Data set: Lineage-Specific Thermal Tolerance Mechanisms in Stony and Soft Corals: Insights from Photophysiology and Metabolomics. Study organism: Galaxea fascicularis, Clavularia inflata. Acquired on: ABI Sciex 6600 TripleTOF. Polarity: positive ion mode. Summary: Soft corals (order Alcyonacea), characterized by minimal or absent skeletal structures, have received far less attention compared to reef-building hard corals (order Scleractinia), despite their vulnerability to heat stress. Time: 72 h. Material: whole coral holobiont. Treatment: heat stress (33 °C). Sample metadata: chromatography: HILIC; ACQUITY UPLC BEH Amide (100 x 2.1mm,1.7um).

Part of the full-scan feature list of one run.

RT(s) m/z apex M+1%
223 260.186 1.8e7 14
223 415.353 7.4e7 27
224 172.097 1.3e7 8
229 160.133 9.5e7 9
229 140.002 4.1e7 -
230 666.434 1.8e7 36
232 193.089 4.0e8 9
232 131.070 2.2e8 7
232 174.112 1.3e9 8
232 196.094 2.4e7 10
232 347.218 1.7e7 17
232 142.086 1.5e7 6
233 382.379 6.3e7 28
240 198.079 3.5e8 6
240 220.061 3.4e7 7
240 168.069 3.3e7 6
240 417.134 2.4e7 14
240 395.152 1.6e7 -
240 236.035 1.5e7 7
240 610.372 1.4e7 33
241 246.170 2.5e7 13
242 158.081 8.1e7 8
244 144.066 2.0e7 7
248 93.037 1.4e7 6
250 174.112 3.2e8 9
253 118.123 2.2e7 7
254 124.024 2.9e7 -
255 259.129 2.1e7 12
256 98.975 1.3e7 3
258 232.154 4.5e8 12
258 142.086 2.6e7 7
258 98.097 1.4e7 5
259 160.097 8.9e8 8
260 155.082 1.3e7 8
260 187.155 1.3e7 -
262 297.185 1.5e7 24
263 315.228 3.1e7 18
264 158.117 2.1e9 9
264 180.099 2.9e7 9
264 287.208 1.3e7 14
266 130.098 2.6e7 5
270 132.102 7.4e7 7
271 144.102 1.6e9 8
271 287.196 1.8e8 15
271 309.178 4.9e7 15
272 166.084 6.4e7 8
272 261.181 3.8e7 12
272 283.163 1.5e7 -
272 118.086 2.9e8 6
273 124.024 3.9e7 13
274 142.035 4.0e7 -
274 158.012 1.4e7 -
274 165.051 9.5e7 2
274 140.002 8.3e7 5
274 181.028 4.0e7 -
274 98.975 1.7e7 -
274 282.013 1.5e7 -
275 116.107 2.2e7 7
277 104.107 1.1e9 0
277 105.110 6.2e7 2
277 124.024 3.8e7 5
278 218.139 2.2e7 11
278 285.144 2.9e7 12
278 121.032 2.8e7 4
280 160.097 3.0e8 8
282 144.102 2.8e7 -
284 138.055 5.6e7 8
291 341.168 2.1e8 -
291 182.079 1.0e8 8
291 243.170 1.7e7 13
292 263.196 2.9e7 16
293 258.065 1.7e7 12
293 401.177 1.6e7 24
293 160.097 7.6e9 8
293 319.186 1.2e9 15
293 88.076 5.3e7 6
293 330.171 3.1e7 44
293 250.626 2.0e7 40
293 338.160 1.9e7 31
293 242.087 1.8e7 15
293 478.276 1.8e7 27
293 258.615 1.6e7 22
295 174.112 5.9e7 10
296 88.076 4.5e7 -
296 342.172 3.5e7 16
297 114.091 2.1e7 -
298 332.229 2.9e7 17
299 229.155 1.7e7 16
299 173.140 1.4e8 8
299 104.107 1.2e8 -
299 161.094 1.5e7 -
299 82.065 1.4e7 -
300 157.097 3.1e7 7
300 198.053 3.0e7 6
300 114.091 2.1e7 -
300 144.102 1.6e7 8
301 115.087 1.3e7 -
301 146.081 8.0e8 7
301 100.076 8.0e7 6
301 82.065 2.9e7 6
302 241.154 7.3e7 12
302 162.112 5.2e7 9
303 204.123 3.6e8 10
304 243.170 7.6e8 13
304 82.065 2.0e7 -
305 176.128 3.8e7 9
305 303.155 3.0e7 15
307 160.107 1.1e8 19
308 116.071 1.4e7 -
310 174.124 5.3e9 8
310 175.121 5.6e7 5
313 217.155 6.0e7 11
313 174.113 8.2e7 8
315 162.076 7.0e7 7
315 116.071 2.4e7 7
318 162.112 1.4e9 8
318 185.092 1.1e9 9
318 248.149 3.0e7 11
318 216.098 1.4e7 7
319 144.102 5.2e7 8
319 82.065 7.7e7 -
321 128.071 8.4e7 7
321 313.124 5.2e7 22
321 458.198 4.5e7 33
321 498.178 1.4e7 44
321 146.081 2.2e9 7
321 100.076 3.8e8 0
321 277.089 3.8e8 11
321 82.065 1.2e8 5
321 335.106 4.6e7 23
321 293.063 3.5e7 11
321 182.079 2.8e7 7
321 168.063 1.3e7 -
322 101.079 2.0e7 3
324 236.149 2.4e8 10
324 200.103 6.0e7 9
324 258.131 2.8e7 10
326 148.043 1.3e7 6
328 146.117 1.3e7 -
328 152.074 1.3e7 8
330 176.128 2.6e9 9
330 117.055 1.3e7 -
330 146.117 3.9e7 10
330 160.108 3.4e7 6
331 104.107 2.4e7 -
332 159.076 2.8e7 8
334 187.108 4.2e7 9
335 82.065 2.3e7 -
336 303.155 1.5e9 15
336 156.102 1.2e8 10
337 204.134 2.3e7 -
338 192.123 1.6e8 8
338 218.150 1.7e7 11
339 203.139 3.3e7 10
340 155.082 5.7e7 7
340 94.930 1.3e7 -
341 176.875 5.0e7 2
341 198.053 1.5e7 8
342 198.149 5.1e7 12
342 132.077 3.3e7 4
344 144.102 1.2e8 7
344 166.086 1.4e9 10
345 158.118 6.4e7 10
346 146.118 3.6e7 9
346 100.076 1.8e7 -
347 176.128 2.1e8 9
348 132.102 2.4e9 7
349 104.107 1.5e7 -
350 162.112 3.0e9 8
350 103.039 4.6e7 4
350 174.112 2.4e7 10
350 102.091 2.0e7 -
351 152.071 2.0e8 8
351 188.092 1.9e7 -
352 146.092 3.6e7 -
352 233.149 2.0e7 -
352 203.139 1.4e7 -
353 230.090 4.3e7 13
353 144.102 4.2e7 -
353 283.069 2.5e7 8
354 245.113 6.6e9 11
354 186.100 4.0e7 7
355 159.076 1.3e7 -
356 347.145 2.0e8 14
356 100.076 1.7e7 -
357 329.057 2.9e7 13
358 289.139 1.7e8 12
359 162.076 2.0e7 8
359 148.097 1.9e7 9
360 180.102 5.4e8 11
360 160.097 2.5e8 8
360 146.081 9.2e7 7
360 100.076 1.7e7 7
360 192.123 5.1e8 9
364 148.043 3.3e7 5
364 134.081 2.7e7 -
365 202.107 3.0e9 10
365 190.107 1.9e7 12
365 203.105 1.3e7 -
366 236.149 3.9e8 10
366 224.089 2.7e7 -
369 274.910 8.3e7 3
369 234.918 6.3e7 -
369 340.882 5.6e7 4
369 446.846 4.0e7 5
369 486.839 3.2e7 6
370 658.775 4.0e7 -
370 764.739 3.0e7 10
370 870.702 1.9e7 11
370 954.685 1.7e7 13
370 568.842 1.6e7 -
370 711.757 1.3e7 -
370 650.845 1.3e7 19
371 268.998 2.3e8 7
371 104.992 1.6e8 2
371 292.959 1.3e8 7
371 186.995 1.2e8 4
371 316.921 8.9e7 5
371 226.988 8.8e7 5
371 250.949 7.2e7 4
371 480.927 4.5e7 10
371 374.962 4.2e7 8
371 562.930 3.2e7 11
371 456.966 3.1e7 10
371 520.919 3.1e7 10
371 538.969 2.8e7 13
371 586.891 2.8e7 12
371 433.004 2.7e7 11
371 496.958 2.7e7 10
371 544.881 2.3e7 10
371 414.955 2.3e7 10
371 610.852 2.2e7 10
371 668.894 2.1e7 13
371 644.933 2.1e7 17
371 351.001 2.0e7 10
371 626.884 2.0e7 16
371 144.985 1.8e7 -
371 602.923 1.8e7 12
371 605.793 1.8e7 -
371 620.972 1.8e7 13
371 515.008 1.6e7 12
371 750.897 1.4e7 17
371 740.778 1.3e7 14
372 146.118 1.2e9 8
372 128.954 4.2e8 -
372 398.924 6.7e7 7
372 332.952 4.7e7 5
372 422.885 4.1e7 7
372 438.916 3.9e7 8
372 504.888 3.3e7 8
372 87.044 2.1e7 4
372 692.855 1.6e7 11
372 625.788 1.4e7 9
372 634.814 1.4e7 9
372 356.913 5.1e7 7
372 552.811 3.6e7 8
372 462.878 2.9e7 9
372 528.849 2.4e7 -
372 698.767 2.2e7 34
373 380.874 4.5e7 -
373 592.803 2.2e7 -
374 166.086 1.2e8 10
376 252.144 9.1e8 11
377 179.074 8.7e8 8
377 117.055 2.4e8 6
378 231.170 1.1e9 12
378 100.076 7.7e7 6
378 132.102 2.4e7 7
378 180.102 3.6e7 11
379 172.133 1.2e8 9
379 160.133 1.0e8 10
380 104.107 1.3e7 -
381 290.160 1.9e8 14
381 193.053 5.9e7 7
384 192.123 3.4e8 9
384 216.098 1.5e7 9
385 146.081 2.7e7 -
385 262.128 1.3e7 12
385 160.097 1.7e8 8
386 202.107 6.5e7 10
387 333.129 4.1e7 14
388 204.123 2.4e8 10
391 311.116 1.4e7 14
399 187.108 1.4e7 10
407 146.081 3.9e7 6
410 262.888 1.9e7 -
411 257.933 6.2e7 -
422 439.142 2.3e7 17
429 146.081 1.7e7 -
524 189.160 2.8e7 10
561 170.068 3.8e7 16
575 160.097 9.1e7 8
612 126.077 1.4e7 -
621 99.055 1.8e7 -
621 126.077 1.6e7 -
621 125.082 1.5e7 -
621 96.056 1.4e7 -
622 111.067 1.3e7 -
626 111.067 1.4e7 -
627 99.055 2.0e7 -
628 126.077 1.7e7 -
633 125.082 1.8e7 -
643 125.082 1.6e7 -
658 125.082 1.5e7 -
674 99.055 2.0e7 -
674 125.082 1.6e7 -
674 111.067 1.4e7 -
683 125.082 1.6e7 -
